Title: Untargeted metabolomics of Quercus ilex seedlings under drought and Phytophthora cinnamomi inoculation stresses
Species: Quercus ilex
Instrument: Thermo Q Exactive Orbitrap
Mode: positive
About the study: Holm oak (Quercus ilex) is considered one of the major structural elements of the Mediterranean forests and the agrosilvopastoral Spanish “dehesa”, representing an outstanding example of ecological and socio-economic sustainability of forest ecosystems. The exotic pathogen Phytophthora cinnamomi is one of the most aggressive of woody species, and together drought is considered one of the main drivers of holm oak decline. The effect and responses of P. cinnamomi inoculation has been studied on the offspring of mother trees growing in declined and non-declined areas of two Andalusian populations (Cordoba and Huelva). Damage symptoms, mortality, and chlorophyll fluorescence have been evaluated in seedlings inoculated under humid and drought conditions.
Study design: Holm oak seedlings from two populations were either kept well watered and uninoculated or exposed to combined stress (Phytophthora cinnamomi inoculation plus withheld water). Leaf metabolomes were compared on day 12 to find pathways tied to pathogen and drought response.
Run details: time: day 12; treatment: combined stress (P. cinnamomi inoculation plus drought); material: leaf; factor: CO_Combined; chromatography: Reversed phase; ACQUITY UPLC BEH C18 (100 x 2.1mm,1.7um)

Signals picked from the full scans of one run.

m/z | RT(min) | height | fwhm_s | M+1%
441.1745 | 5.99 | 1.6e6 | 3 | -
403.1567 | 5.99 | 1.5e6 | 3 | -
529.2034 | 5.99 | 1.3e7 | 3 | 30
249.1456 | 5.99 | 1.0e7 | 3 | 14
477.2113 | 5.99 | 9.3e6 | 3 | 26
524.2481 | 5.99 | 7.7e6 | 3 | 30
227.1274 | 5.99 | 6.2e6 | 3 | 14
193.0492 | 5.99 | 4.6e6 | 3 | 10
249.1092 | 5.99 | 2.6e6 | 3 | 15
441.1900 | 5.99 | 1.6e6 | 3 | 26
503.2089 | 5.99 | 1.5e6 | 7 | 24
335.1330 | 5.99 | 1.4e6 | 4 | -
168.1015 | 6.00 | 2.1e6 | 3 | -
166.9845 | 6.00 | 1.4e6 | 62 | -
171.1488 | 6.00 | 5.1e6 | 3 | 10
471.0889 | 6.01 | 9.7e6 | 3 | 23
287.0544 | 6.01 | 7.7e6 | 3 | 17
511.1776 | 6.01 | 7.5e6 | 3 | 27
205.0831 | 6.01 | 4.0e6 | 3 | 10
165.0907 | 6.01 | 2.9e6 | 3 | -
473.1621 | 6.01 | 2.8e6 | 3 | 21
615.1334 | 6.01 | 1.6e6 | 3 | 33
345.1690 | 6.02 | 5.7e6 | 5 | 23
211.0961 | 6.02 | 3.3e6 | 4 | 14
137.0594 | 6.02 | 3.2e6 | 6 | 11
517.2247 | 6.02 | 1.0e7 | 3 | 25
327.1585 | 6.02 | 8.2e6 | 3 | 21
340.2589 | 6.02 | 3.6e6 | 3 | 41
517.2038 | 6.02 | 3.2e6 | 3 | 31
167.0699 | 6.02 | 2.4e6 | 4 | -
495.2424 | 6.02 | 1.7e6 | 3 | -
271.1010 | 6.03 | 4.1e6 | 3 | 25
481.2034 | 6.03 | 2.5e6 | 3 | 29
607.2349 | 6.03 | 2.1e6 | 3 | 32
471.1830 | 6.03 | 1.5e6 | 4 | 25
525.2297 | 6.04 | 1.3e7 | 3 | 28
416.7970 | 6.04 | 1.2e7 | 3 | 45
503.2477 | 6.04 | 8.3e6 | 3 | 25
810.6049 | 6.04 | 3.1e6 | 3 | 46
507.2195 | 6.04 | 2.8e6 | 3 | 29
